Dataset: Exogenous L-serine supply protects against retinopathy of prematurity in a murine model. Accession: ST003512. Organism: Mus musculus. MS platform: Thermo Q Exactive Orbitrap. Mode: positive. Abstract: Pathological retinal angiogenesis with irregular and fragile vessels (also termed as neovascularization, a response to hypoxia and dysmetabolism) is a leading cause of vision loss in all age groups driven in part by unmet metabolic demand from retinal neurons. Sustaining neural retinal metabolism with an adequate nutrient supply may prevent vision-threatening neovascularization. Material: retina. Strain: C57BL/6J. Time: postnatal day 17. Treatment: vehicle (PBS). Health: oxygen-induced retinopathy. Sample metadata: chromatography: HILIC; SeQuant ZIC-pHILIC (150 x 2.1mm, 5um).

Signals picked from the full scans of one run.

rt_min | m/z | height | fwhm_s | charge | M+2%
7.56 | 176.0370 | 4.6e4 | 9 | - | -
7.56 | 190.0500 | 3.3e4 | 14 | - | -
7.58 | 509.1581 | 4.9e4 | 7 | - | -
7.58 | 388.1338 | 4.3e4 | 19 | - | -
7.58 | 427.1073 | 4.0e4 | 7 | - | -
7.58 | 132.9645 | 3.0e4 | 28 | - | -
7.58 | 160.1326 | 2.6e4 | 13 | - | -
7.63 | 228.0969 | 2.5e5 | 17 | 1 | -
7.63 | 561.1551 | 4.5e4 | 13 | - | -
7.63 | 297.1432 | 3.2e4 | 17 | - | -
7.63 | 434.1656 | 2.7e4 | 19 | - | -
7.63 | 78.3441 | 2.7e4 | 55 | - | -
7.63 | 112.0731 | 2.4e4 | 13 | - | -
7.65 | 496.1774 | 2.0e5 | 9 | 1 | -
7.65 | 269.0083 | 5.2e4 | 9 | - | -
7.65 | 190.0815 | 3.4e4 | 6 | - | -
7.67 | 137.0730 | 2.4e5 | 7 | - | -
7.67 | 127.0725 | 5.5e4 | 14 | - | -
7.70 | 599.0892 | 5.6e4 | 14 | 1 | 50
7.70 | 155.1537 | 3.5e4 | 24 | - | -
7.70 | 382.1457 | 3.2e4 | 9 | - | -
7.70 | 144.1379 | 2.4e4 | 25 | - | -
7.72 | 114.0662 | 8.5e4 | 20 | - | -
7.72 | 102.0664 | 7.6e4 | 12 | - | -
7.72 | 269.1685 | 7.2e4 | 10 | - | -
7.72 | 209.0911 | 3.0e4 | 9 | - | -
7.72 | 683.2315 | 2.3e4 | 9 | - | -
7.72 | 78.3452 | 2.3e4 | 13 | - | -
7.74 | 271.0908 | 8.4e4 | 20 | 1 | -
7.74 | 401.1295 | 3.4e4 | 13 | - | -
7.74 | 120.0385 | 3.1e4 | 17 | - | -
7.74 | 115.0754 | 2.6e4 | 14 | - | -
7.74 | 477.1716 | 2.3e4 | 13 | - | -
7.74 | 690.1818 | 2.2e4 | 8 | - | -
7.76 | 390.1607 | 1.6e5 | 22 | - | -
7.76 | 269.0062 | 8.5e4 | 20 | - | -
7.76 | 136.6036 | 3.9e4 | 15 | - | -
7.76 | 137.4891 | 3.5e4 | 13 | - | -
7.76 | 315.1481 | 2.9e4 | 20 | - | -
7.76 | 187.0900 | 2.2e4 | 13 | - | -
7.78 | 137.4881 | 3.6e4 | 16 | - | -
7.80 | 174.1483 | 1.4e5 | 15 | 1 | -
7.80 | 84.5432 | 3.8e4 | 8 | - | -
7.80 | 221.7910 | 3.0e4 | 10 | - | -
7.80 | 136.0635 | 3.0e4 | 19 | - | -
7.82 | 126.0661 | 5.8e4 | 18 | - | -
7.82 | 136.0372 | 4.7e4 | 18 | - | -
7.82 | 391.1641 | 3.6e4 | 21 | - | -
7.82 | 84.5446 | 3.6e4 | 19 | - | -
7.82 | 78.3437 | 3.2e4 | 13 | - | -
7.82 | 133.9729 | 2.8e4 | 21 | - | -
7.84 | 186.0866 | 2.3e5 | 16 | - | -
7.84 | 314.1447 | 2.1e5 | 20 | - | -
7.84 | 94.0403 | 1.9e5 | 17 | - | -
7.84 | 270.0844 | 1.4e5 | 18 | - | -
7.84 | 120.0192 | 6.0e4 | 17 | - | -
7.84 | 137.4870 | 5.9e4 | 17 | - | -
7.84 | 136.6060 | 5.1e4 | 14 | - | -
7.84 | 209.0913 | 5.0e4 | 8 | - | -
7.84 | 139.1226 | 4.8e4 | 30 | - | -
7.84 | 84.5439 | 3.2e4 | 13 | - | -
7.84 | 258.1077 | 3.0e4 | 16 | - | -
7.84 | 88.4432 | 3.0e4 | 15 | - | -
7.84 | 462.0741 | 2.3e4 | 21 | - | -
7.86 | 136.6052 | 6.7e4 | 20 | - | -
7.86 | 372.1502 | 5.1e4 | 27 | - | -
7.86 | 372.0351 | 5.1e4 | 11 | - | -
7.86 | 762.5930 | 3.5e4 | 15 | - | -
7.86 | 284.0980 | 3.4e4 | 8 | - | -
7.86 | 69.8810 | 2.7e4 | 12 | - | -
7.86 | 100.6287 | 2.6e4 | 20 | - | -
7.86 | 192.0647 | 2.2e4 | 17 | - | -
7.89 | 233.1122 | 8.0e4 | 11 | - | -
7.89 | 192.0494 | 4.5e4 | 13 | - | -
7.89 | 357.1868 | 3.2e4 | 27 | - | -
7.89 | 78.3444 | 3.1e4 | 15 | - | -
7.89 | 422.1003 | 2.9e4 | 11 | - | -
7.89 | 231.0967 | 2.4e4 | 12 | - | -
7.89 | 556.1409 | 2.4e4 | 18 | - | -
7.89 | 157.2326 | 2.4e4 | 20 | - | -
7.91 | 575.1236 | 1.5e5 | 29 | 1 | -
7.91 | 400.1815 | 6.8e4 | 12 | - | -
7.91 | 206.1015 | 6.2e4 | 9 | - | -
7.91 | 105.9536 | 6.1e4 | 20 | - | -
7.94 | 148.0599 | 1.1e5 | 15 | - | -
7.94 | 308.0460 | 1.0e5 | 25 | - | -
7.94 | 201.0861 | 5.4e4 | 15 | - | -
7.94 | 128.0705 | 5.4e4 | 53 | - | -
7.94 | 380.1299 | 2.8e4 | 10 | - | -
7.94 | 313.0510 | 2.7e4 | 12 | - | -
7.94 | 259.1027 | 2.4e4 | 11 | - | -
7.96 | 147.0759 | 2.5e4 | 29 | - | -
7.96 | 479.1477 | 2.5e4 | 10 | - | -
7.98 | 111.0918 | 1.9e5 | 7 | - | -
7.98 | 98.0715 | 1.6e5 | 5 | - | -
7.98 | 97.0763 | 1.3e5 | 5 | - | -
7.98 | 83.0608 | 1.0e5 | 32 | - | -
7.98 | 110.0714 | 9.7e4 | 5 | - | -
7.98 | 112.0870 | 9.2e4 | 5 | - | -
7.98 | 140.0814 | 6.2e4 | 5 | - | -
7.98 | 137.0814 | 5.8e4 | 4 | - | -
7.98 | 151.0974 | 4.8e4 | 4 | - | -
7.98 | 139.0885 | 3.9e4 | 7 | - | -
7.98 | 136.0867 | 3.8e4 | 8 | - | -
7.98 | 149.0818 | 3.6e4 | 10 | - | -
7.98 | 166.0969 | 3.4e4 | 49 | - | -
7.98 | 184.0726 | 3.4e4 | 7 | - | -
7.98 | 154.0969 | 3.3e4 | 7 | - | -
7.98 | 98.0967 | 2.7e4 | 5 | - | -
7.98 | 108.0557 | 2.7e4 | 8 | - | -
7.98 | 138.0656 | 2.7e4 | 12 | - | -
7.98 | 242.1125 | 2.6e4 | 17 | - | -
7.98 | 109.0761 | 2.5e4 | 27 | - | -
7.98 | 100.0507 | 2.4e4 | 12 | - | -
7.98 | 220.1170 | 2.4e4 | 15 | - | -
8.00 | 309.0409 | 6.0e4 | 29 | - | -
8.00 | 292.0661 | 3.1e4 | 15 | - | -
8.00 | 252.1009 | 2.7e4 | 16 | - | -
8.03 | 138.1153 | 1.5e5 | 16 | - | -
8.03 | 133.0987 | 6.6e4 | 17 | - | -
8.03 | 230.1377 | 6.0e4 | 16 | - | -
8.03 | 91.1072 | 5.5e4 | 14 | - | -
8.03 | 145.0130 | 3.1e4 | 16 | - | -
8.05 | 153.0401 | 6.6e4 | 14 | - | -
8.05 | 106.0500 | 6.5e4 | 15 | - | -
8.07 | 86.0823 | 1.1e5 | 13 | - | -
8.07 | 139.0889 | 4.1e4 | 9 | - | -
8.07 | 87.0938 | 3.2e4 | 16 | - | -
8.07 | 92.0945 | 2.4e4 | 13 | - | -
8.09 | 132.0745 | 1.8e5 | 6 | 1 | 5
8.09 | 132.1296 | 1.5e5 | 9 | 1 | -
8.09 | 86.1114 | 8.1e4 | 9 | - | -
8.09 | 139.1488 | 3.1e4 | 12 | - | -
8.11 | 172.0597 | 1.9e5 | 16 | - | -
8.11 | 211.0681 | 1.7e5 | 16 | - | -
8.11 | 103.9554 | 1.1e5 | 20 | - | -
8.11 | 194.0473 | 1.0e5 | 16 | - | -
8.11 | 217.0675 | 8.4e4 | 14 | - | -
8.11 | 274.1637 | 6.8e4 | 14 | 1 | -
8.11 | 129.0658 | 5.8e4 | 17 | - | -
8.11 | 210.0783 | 5.3e4 | 16 | - | -
8.11 | 123.9643 | 4.8e4 | 56 | - | -
8.11 | 218.0791 | 3.7e4 | 5 | - | -
8.11 | 176.0650 | 3.3e4 | 16 | - | -
8.11 | 227.0419 | 2.3e4 | 13 | - | -
8.11 | 175.0220 | 2.2e4 | 12 | - | -
8.13 | 137.0168 | 1.6e5 | 17 | - | -
8.13 | 115.0866 | 1.2e5 | 13 | - | -
8.13 | 138.0545 | 1.1e5 | 14 | - | -
8.13 | 121.9661 | 9.3e4 | 54 | - | -
8.13 | 269.1232 | 8.5e4 | 10 | - | -
8.13 | 205.0811 | 4.3e4 | 16 | - | -
8.13 | 129.1045 | 4.2e4 | 16 | - | -
8.13 | 227.0629 | 3.2e4 | 14 | - | -
8.13 | 299.1624 | 2.2e4 | 6 | - | -
8.15 | 137.0748 | 1.3e5 | 12 | 1 | -
8.15 | 349.0730 | 2.7e4 | 25 | - | -
8.18 | 70.0657 | 3.3e4 | 44 | - | -
8.18 | 159.0645 | 2.6e4 | 6 | - | -
8.20 | 148.0963 | 1.4e5 | 13 | 1 | -
8.20 | 229.0494 | 1.0e5 | 17 | - | -
8.20 | 112.9999 | 9.9e4 | 12 | - | -
8.20 | 188.0366 | 7.0e4 | 34 | - | -
8.20 | 239.0003 | 6.1e4 | 27 | - | -
8.20 | 281.0472 | 5.5e4 | 23 | - | -
8.20 | 102.0916 | 3.3e4 | 19 | - | -
8.20 | 187.0358 | 3.3e4 | 15 | - | -
8.20 | 263.0366 | 2.8e4 | 24 | - | -
8.22 | 105.9535 | 5.1e4 | 7 | - | -
8.22 | 144.1016 | 4.0e4 | 20 | - | -
8.24 | 190.0500 | 3.1e4 | 20 | - | -
8.26 | 85.0288 | 2.2e5 | 16 | - | -
8.26 | 103.9554 | 1.1e5 | 35 | - | -
8.26 | 219.1350 | 3.5e4 | 15 | - | -
8.28 | 295.1278 | 1.7e5 | 11 | 1 | -
8.28 | 105.9536 | 5.0e4 | 7 | - | -
8.28 | 318.1899 | 3.6e4 | 20 | - | -
8.31 | 473.1765 | 2.1e5 | 13 | 1 | -
8.31 | 162.0377 | 1.5e5 | 7 | - | -
8.31 | 130.9663 | 6.5e4 | 55 | - | -
8.31 | 218.1943 | 4.4e4 | 7 | - | -
8.31 | 144.9504 | 3.7e4 | 14 | - | -
8.31 | 305.1549 | 3.2e4 | 10 | - | -
8.31 | 786.1619 | 2.6e4 | 14 | - | -
8.31 | 225.0973 | 2.2e4 | 23 | - | -
8.34 | 117.0573 | 7.1e4 | 7 | - | -
8.34 | 190.0766 | 6.8e4 | 15 | - | -
8.34 | 145.0836 | 4.9e4 | 7 | - | -
8.36 | 188.1173 | 1.1e5 | 19 | - | -
8.36 | 205.0432 | 8.0e4 | 14 | - | -
8.36 | 84.0308 | 6.4e4 | 13 | - | -
8.36 | 206.0392 | 4.6e4 | 14 | - | -
8.36 | 126.0769 | 2.5e4 | 7 | - | -
8.39 | 130.0648 | 1.0e5 | 14 | - | -
8.39 | 142.0649 | 8.0e4 | 13 | - | -
8.39 | 430.1554 | 5.2e4 | 13 | 1 | -
8.39 | 115.0543 | 5.1e4 | 16 | - | -
8.39 | 283.0733 | 4.5e4 | 14 | - | -
8.39 | 240.0524 | 4.2e4 | 14 | - | -
8.39 | 157.0758 | 4.2e4 | 8 | - | -
